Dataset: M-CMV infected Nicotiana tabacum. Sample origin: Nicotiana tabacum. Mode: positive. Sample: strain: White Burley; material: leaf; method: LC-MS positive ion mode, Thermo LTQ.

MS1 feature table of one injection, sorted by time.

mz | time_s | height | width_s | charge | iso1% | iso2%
895.6 | 34 | 2.3e4 | 3 | - | - | -
498.4 | 34 | 2.1e4 | 4 | - | - | -
834.3 | 34 | 2.1e4 | 5 | - | - | -
306.2 | 34 | 2.0e4 | 6 | - | - | -
803.1 | 34 | 1.9e4 | 5 | - | - | -
679.9 | 34 | 1.9e4 | 4 | - | - | -
966.7 | 34 | 1.8e4 | 6 | - | - | -
616.0 | 34 | 1.8e4 | 5 | - | - | -
832.7 | 34 | 1.7e4 | 8 | - | - | -
986.8 | 34 | 1.7e4 | 4 | - | - | -
653.6 | 34 | 1.5e4 | 5 | - | - | -
823.0 | 34 | 1.4e4 | 3 | - | - | -
871.9 | 34 | 1.3e4 | 3 | - | - | -
208.3 | 35 | 4.9e4 | 4 | - | - | -
652.0 | 35 | 3.2e4 | 5 | - | - | -
452.3 | 35 | 2.7e4 | 5 | - | - | -
378.3 | 35 | 2.5e4 | 4 | - | - | -
876.9 | 35 | 2.4e4 | 3 | - | - | -
625.4 | 35 | 2.2e4 | 2 | - | - | -
682.5 | 35 | 2.2e4 | 5 | - | - | -
788.3 | 35 | 1.9e4 | 4 | - | - | -
375.6 | 35 | 1.8e4 | 3 | - | - | -
675.9 | 35 | 1.8e4 | 4 | - | - | -
759.3 | 35 | 1.6e4 | 3 | - | - | -
747.5 | 35 | 1.6e4 | 4 | - | - | -
724.3 | 35 | 1.6e4 | 4 | - | - | -
416.2 | 35 | 4.3e4 | 4 | - | - | -
560.1 | 35 | 3.9e4 | 2 | - | - | -
467.0 | 35 | 3.0e4 | 7 | - | - | -
817.4 | 35 | 2.9e4 | 7 | - | - | -
286.8 | 35 | 2.8e4 | 4 | - | - | -
853.5 | 35 | 2.5e4 | 3 | - | - | -
646.7 | 35 | 2.5e4 | 2 | - | - | -
668.0 | 35 | 1.8e4 | 3 | - | - | -
599.1 | 35 | 1.8e4 | 2 | - | - | -
939.8 | 35 | 1.7e4 | 3 | - | - | -
748.9 | 35 | 1.6e4 | 5 | - | - | -
726.8 | 35 | 1.4e4 | 4 | - | - | -
874.5 | 35 | 1.3e4 | 3 | - | - | -
957.9 | 35 | 1.1e4 | 3 | - | - | -
559.1 | 36 | 3.6e4 | 6 | - | - | -
515.0 | 36 | 3.2e4 | 5 | - | - | -
697.0 | 36 | 2.7e4 | 4 | - | - | -
660.3 | 36 | 2.6e4 | 4 | - | - | -
603.8 | 36 | 2.5e4 | 7 | - | - | -
575.9 | 36 | 2.2e4 | 7 | - | - | -
580.7 | 36 | 2.1e4 | 2 | - | - | -
636.3 | 36 | 1.9e4 | 5 | - | - | -
618.0 | 36 | 1.8e4 | 5 | - | - | -
583.1 | 36 | 1.7e4 | 3 | - | - | -
86.9 | 36 | 1.6e4 | 5 | - | - | -
511.7 | 36 | 1.5e4 | 5 | - | - | -
766.8 | 36 | 1.3e4 | 3 | - | - | -
409.0 | 36 | 1.2e4 | 8 | - | - | -
863.0 | 36 | 1.1e4 | 4 | - | - | -
726.1 | 36 | 1.1e4 | 3 | - | - | -
317.2 | 36 | 5.2e4 | 3 | 1 | 35 | -
300.7 | 36 | 3.7e4 | 2 | - | - | -
239.0 | 36 | 3.0e4 | 3 | - | - | -
238.0 | 36 | 2.7e4 | 7 | - | - | -
214.8 | 36 | 2.1e4 | 3 | - | - | -
566.7 | 36 | 2.1e4 | 4 | - | - | -
482.0 | 36 | 1.6e4 | 2 | - | - | -
604.2 | 36 | 1.6e4 | 4 | - | - | -
750.9 | 36 | 1.3e4 | 4 | - | - | -
948.7 | 36 | 1.2e4 | 3 | - | - | -
253.1 | 37 | 5.1e4 | 3 | - | - | -
534.9 | 37 | 4.4e4 | 2 | - | - | -
518.9 | 37 | 4.3e4 | 3 | - | - | -
520.9 | 37 | 4.1e4 | 1 | - | - | -
351.0 | 37 | 3.4e4 | 3 | - | - | -
519.7 | 37 | 2.7e4 | 8 | - | - | -
732.8 | 37 | 1.9e4 | 4 | - | - | -
810.8 | 37 | 1.4e4 | 3 | - | - | -
994.8 | 37 | 1.3e4 | 3 | - | - | -
917.8 | 37 | 1.2e4 | 4 | - | - | -
488.8 | 37 | 6.8e4 | 2 | - | - | -
420.7 | 37 | 6.5e4 | 2 | - | - | -
406.9 | 37 | 5.8e4 | 2 | 1 | 18 | -
298.7 | 37 | 5.5e4 | 2 | - | - | -
323.0 | 37 | 4.7e4 | 2 | - | - | -
550.9 | 37 | 4.6e4 | 3 | - | - | -
173.0 | 37 | 3.7e4 | 4 | - | - | -
490.8 | 37 | 3.6e4 | 5 | - | - | -
634.8 | 37 | 3.4e4 | 3 | - | - | -
686.7 | 37 | 3.0e4 | 1 | - | - | -
423.0 | 37 | 2.9e4 | 5 | - | - | -
748.6 | 37 | 2.7e4 | 2 | - | - | -
604.8 | 37 | 2.7e4 | 6 | - | - | -
786.1 | 37 | 2.6e4 | 4 | - | - | -
664.9 | 37 | 2.6e4 | 2 | - | - | -
553.0 | 37 | 2.4e4 | 1 | - | - | -
580.9 | 37 | 2.3e4 | 3 | - | - | -
650.8 | 37 | 2.0e4 | 2 | - | - | -
648.7 | 37 | 2.0e4 | 1 | - | - | -
818.5 | 37 | 1.8e4 | 4 | - | - | -
584.9 | 37 | 1.8e4 | 6 | - | - | -
701.7 | 37 | 1.7e4 | 6 | - | - | -
886.5 | 37 | 1.6e4 | 5 | - | - | -
934.0 | 37 | 1.5e4 | 4 | - | - | -
